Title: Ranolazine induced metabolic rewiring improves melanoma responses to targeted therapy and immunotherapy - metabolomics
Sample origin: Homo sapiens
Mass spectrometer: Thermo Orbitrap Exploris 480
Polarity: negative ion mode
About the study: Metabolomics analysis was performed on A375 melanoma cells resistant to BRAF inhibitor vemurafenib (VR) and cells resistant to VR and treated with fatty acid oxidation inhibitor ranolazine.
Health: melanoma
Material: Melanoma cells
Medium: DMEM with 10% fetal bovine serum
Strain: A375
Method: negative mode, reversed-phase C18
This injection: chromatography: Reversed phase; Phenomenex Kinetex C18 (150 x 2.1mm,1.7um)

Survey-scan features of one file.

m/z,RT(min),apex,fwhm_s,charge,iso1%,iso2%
152.002,3.51,7.4e4,8,-,-,-
392.284,3.51,7.4e4,10,-,-,-
848.666,3.51,7.3e4,5,-,-,-
369.258,3.51,5.6e4,3,-,-,-
248.080,3.51,8.1e4,3,-,-,-
94.925,3.52,1.6e5,14,-,-,-
171.067,3.52,1.6e5,1,-,-,-
107.036,3.52,7.6e4,2,-,-,-
106.041,3.52,4.7e5,1,-,-,-
641.370,3.52,1.5e5,3,1,44,-
369.301,3.52,5.0e4,6,-,-,-
631.341,3.53,5.2e5,2,1,42,28
655.385,3.53,5.1e5,2,1,42,11
127.001,3.53,4.0e5,5,-,-,-
658.360,3.53,1.1e5,2,1,44,-
713.300,3.53,8.9e4,2,1,49,-
118.927,3.55,6.8e5,2,-,-,-
119.947,3.55,2.0e5,14,-,-,-
902.585,3.55,1.4e5,5,-,-,-
805.477,3.55,5.0e4,6,-,-,-
106.041,3.56,4.2e5,2,-,-,-
227.398,3.56,1.4e5,2,-,-,-
157.052,3.57,6.4e5,1,-,-,-
172.063,3.57,5.1e5,2,-,-,-
171.067,3.57,3.8e5,2,-,-,-
159.067,3.57,3.8e5,1,-,-,-
68.014,3.57,2.6e5,1,-,-,-
66.010,3.57,2.6e5,2,-,-,-
173.083,3.57,1.2e5,2,-,-,-
99.020,3.57,1.1e5,2,-,-,-
143.036,3.57,1.1e5,1,-,-,-
84.009,3.57,8.1e4,5,-,-,-
96.009,3.57,7.3e4,1,-,-,-
155.866,3.57,6.5e4,10,-,-,-
829.521,3.57,5.3e4,8,1,56,-
367.270,3.57,5.2e4,7,-,-,-
118.970,3.59,1.2e5,13,-,-,-
214.859,3.59,8.2e4,8,-,-,-
216.854,3.60,7.0e5,8,-,-,-
217.854,3.60,1.8e5,7,-,-,-
114.949,3.60,1.2e5,14,-,-,-
256.846,3.60,9.0e4,4,-,-,-
83.169,3.60,6.7e4,9,-,-,-
259.013,3.60,6.6e4,5,-,-,-
83.058,3.60,2.0e5,6,-,-,-
477.372,3.60,1.7e5,5,1,40,33
99.926,3.60,1.6e5,13,-,-,-
407.293,3.60,1.6e5,2,1,19,43
431.338,3.60,1.6e5,2,1,26,-
501.416,3.60,1.4e5,5,1,37,-
121.029,3.60,1.3e5,4,-,-,-
153.869,3.60,1.0e5,5,-,-,-
721.503,3.60,9.9e4,6,1,41,-
198.932,3.60,5.1e4,4,-,-,-
200.986,3.60,1.1e5,5,-,-,-
114.936,3.60,6.2e4,8,-,-,-
227.400,3.61,2.4e5,9,-,-,-
160.938,3.61,9.9e4,15,-,-,-
174.887,3.61,1.0e5,12,-,-,-
848.446,3.61,6.0e4,5,-,-,-
389.328,3.62,5.8e4,2,-,-,-
201.906,3.62,8.8e4,12,-,-,-
131.036,3.63,7.0e5,1,-,-,-
157.052,3.63,2.5e5,1,-,-,-
176.884,3.63,5.1e4,2,-,-,-
159.939,3.64,5.3e5,18,-,-,-
161.914,3.64,3.4e5,13,-,-,-
156.945,3.64,1.9e5,19,-,-,-
256.997,3.64,1.5e5,11,-,-,-
847.443,3.64,1.2e5,5,-,-,-
121.029,3.64,9.9e4,1,-,-,-
691.537,3.64,6.1e4,3,-,-,-
276.058,3.64,6.0e4,20,-,-,-
65.015,3.65,5.4e5,1,-,-,-
157.052,3.65,3.4e5,1,-,-,-
171.067,3.65,2.2e5,1,-,-,-
70.816,3.65,7.2e4,2,-,-,-
169.051,3.65,6.9e4,4,-,-,-
341.223,3.65,4.0e5,3,1,21,36
342.173,3.65,8.6e4,5,1,36,-
368.242,3.65,7.3e4,3,-,-,-
567.536,3.66,6.5e5,2,1,34,9
135.895,3.66,6.5e5,7,-,-,-
445.372,3.66,5.6e5,3,1,33,-
319.241,3.66,4.4e5,2,1,17,35
87.009,3.66,4.4e5,5,-,-,-
589.518,3.66,3.9e5,2,1,36,-
277.051,3.66,3.6e5,18,-,-,-
757.657,3.66,3.5e5,3,1,61,13
329.270,3.66,3.1e5,3,1,23,-
118.933,3.66,2.9e5,9,-,-,-
641.573,3.66,2.5e5,3,1,37,-
523.350,3.66,2.4e5,3,1,31,-
351.252,3.66,2.2e5,4,1,25,-
589.469,3.66,1.6e5,3,-,-,-
423.182,3.66,8.7e4,4,1,33,-
68.174,3.66,8.5e4,3,-,-,-
817.623,3.66,7.1e4,2,-,-,-
487.268,3.66,6.5e4,8,-,-,-
670.301,3.66,6.3e4,8,-,-,-
